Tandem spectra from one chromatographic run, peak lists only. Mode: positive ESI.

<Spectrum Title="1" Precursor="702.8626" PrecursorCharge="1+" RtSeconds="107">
<mz_array>90.977 158.964 226.951 294.938 362.926 430.914</mz_array>
<intensity_array>0.082 0.163 1.000 0.054 0.160 0.046</intensity_array>
</Spectrum>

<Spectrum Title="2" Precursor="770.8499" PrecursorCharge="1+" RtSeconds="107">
<mz_array>90.977 158.964 226.951 294.938 362.926 430.914</mz_array>
<intensity_array>0.072 0.138 1.000 0.065 0.240 0.094</intensity_array>
</Spectrum>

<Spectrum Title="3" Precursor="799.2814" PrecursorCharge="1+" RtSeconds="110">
<mz_array>87.056 87.942 127.975 133.061 163.060 272.755 337.261 337.306 455.141 745.763</mz_array>
<intensity_array>0.146 0.047 0.050 1.000 0.110 0.050 0.101 0.072 0.057 0.116</intensity_array>
</Spectrum>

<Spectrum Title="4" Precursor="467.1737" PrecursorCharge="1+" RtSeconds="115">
<mz_array>59.942 85.064 116.023 137.023 148.977 153.019 153.066 160.863 179.034 272.785 287.057 305.066 321.117 337.279 337.385 467.173</mz_array>
<intensity_array>0.034 0.039 0.040 0.624 0.038 0.051 0.065 0.037 0.051 0.038 0.064 0.138 0.078 0.099 0.045 1.000</intensity_array>
</Spectrum>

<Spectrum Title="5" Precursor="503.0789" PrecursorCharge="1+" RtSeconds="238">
<mz_array>71.069 185.042 337.201 337.263 337.329 341.026 359.729 474.523 503.077</mz_array>
<intensity_array>0.041 0.182 0.129 0.076 0.054 0.408 0.057 0.051 1.000</intensity_array>
</Spectrum>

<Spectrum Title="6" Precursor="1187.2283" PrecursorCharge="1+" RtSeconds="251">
<mz_array>123.044 127.039 139.038 153.018 224.753 245.043 247.060 269.043 271.059 275.054 287.055 299.055 409.092 419.077 423.072 425.086 476.163 868.501</mz_array>
<intensity_array>0.143 0.123 0.150 0.479 0.065 0.090 0.206 0.083 0.201 0.081 1.000 0.287 0.149 0.077 0.098 0.350 0.073 0.079</intensity_array>
</Spectrum>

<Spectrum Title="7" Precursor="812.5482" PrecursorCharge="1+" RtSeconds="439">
<mz_array>184.073 239.237 313.273 337.254 337.287 337.325 539.292 551.505 745.742</mz_array>
<intensity_array>1.000 0.043 0.369 0.033 0.050 0.034 0.046 0.136 0.053</intensity_array>
</Spectrum>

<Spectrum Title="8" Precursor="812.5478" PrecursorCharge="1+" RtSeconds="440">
<mz_array>184.073 239.236 313.273 551.503</mz_array>
<intensity_array>1.000 0.058 0.366 0.151</intensity_array>
</Spectrum>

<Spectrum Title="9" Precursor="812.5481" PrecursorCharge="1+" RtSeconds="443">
<mz_array>184.073 313.273 551.501</mz_array>
<intensity_array>1.000 0.272 0.113</intensity_array>
</Spectrum>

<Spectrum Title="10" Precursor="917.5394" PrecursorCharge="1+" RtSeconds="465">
<mz_array>508.241 517.221 535.234 551.228 552.234 561.213 579.219 580.228 593.240 595.255 611.249 620.228 621.232 638.239 639.243 889.536 899.534 917.553</mz_array>
<intensity_array>0.038 0.276 0.162 0.271 0.499 0.136 0.296 0.035 0.048 0.239 0.121 0.085 0.432 0.036 1.000 0.046 0.195 0.090</intensity_array>
</Spectrum>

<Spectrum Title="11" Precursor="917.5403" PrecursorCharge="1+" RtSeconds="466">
<mz_array>491.246 517.223 535.233 551.227 552.234 561.214 579.220 593.238 595.255 611.248 620.221 621.232 639.243 885.547 889.547 899.527</mz_array>
<intensity_array>0.041 0.204 0.103 0.192 0.421 0.090 0.233 0.052 0.165 0.110 0.079 0.310 1.000 0.033 0.036 0.215</intensity_array>
</Spectrum>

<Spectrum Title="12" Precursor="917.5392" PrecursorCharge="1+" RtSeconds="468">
<mz_array>517.222 535.230 551.227 552.235 561.211 579.220 595.255 611.248 620.227 621.232 639.243 889.546 899.531 917.541</mz_array>
<intensity_array>0.177 0.113 0.162 0.336 0.040 0.174 0.142 0.091 0.058 0.273 1.000 0.056 0.209 0.082</intensity_array>
</Spectrum>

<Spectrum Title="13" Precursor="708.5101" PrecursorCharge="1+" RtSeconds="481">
<mz_array>439.203 495.265 551.327 607.390 663.452</mz_array>
<intensity_array>0.141 0.978 1.000 0.904 0.500</intensity_array>
</Spectrum>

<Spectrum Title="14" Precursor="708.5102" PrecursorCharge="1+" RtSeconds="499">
<mz_array>439.202 495.265 551.328 607.390 663.452</mz_array>
<intensity_array>0.127 0.957 1.000 0.858 0.517</intensity_array>
</Spectrum>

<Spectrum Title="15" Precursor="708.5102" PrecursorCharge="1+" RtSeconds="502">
<mz_array>439.202 495.265 551.327 607.390 663.453</mz_array>
<intensity_array>0.149 0.943 1.000 0.877 0.538</intensity_array>
</Spectrum>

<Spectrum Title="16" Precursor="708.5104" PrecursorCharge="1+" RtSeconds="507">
<mz_array>184.074 439.203 495.265 551.328 607.390 616.045 663.454 708.510</mz_array>
<intensity_array>0.044 0.139 0.850 0.919 1.000 0.054 0.625 0.050</intensity_array>
</Spectrum>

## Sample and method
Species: Saxifraga stolonifera
Acquired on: Orbitrap Fusion
Study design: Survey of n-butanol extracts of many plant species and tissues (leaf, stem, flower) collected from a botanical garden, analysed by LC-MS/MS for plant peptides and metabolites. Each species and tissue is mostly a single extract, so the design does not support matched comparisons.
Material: stem
Setting: botanical garden, adult live plants
Project: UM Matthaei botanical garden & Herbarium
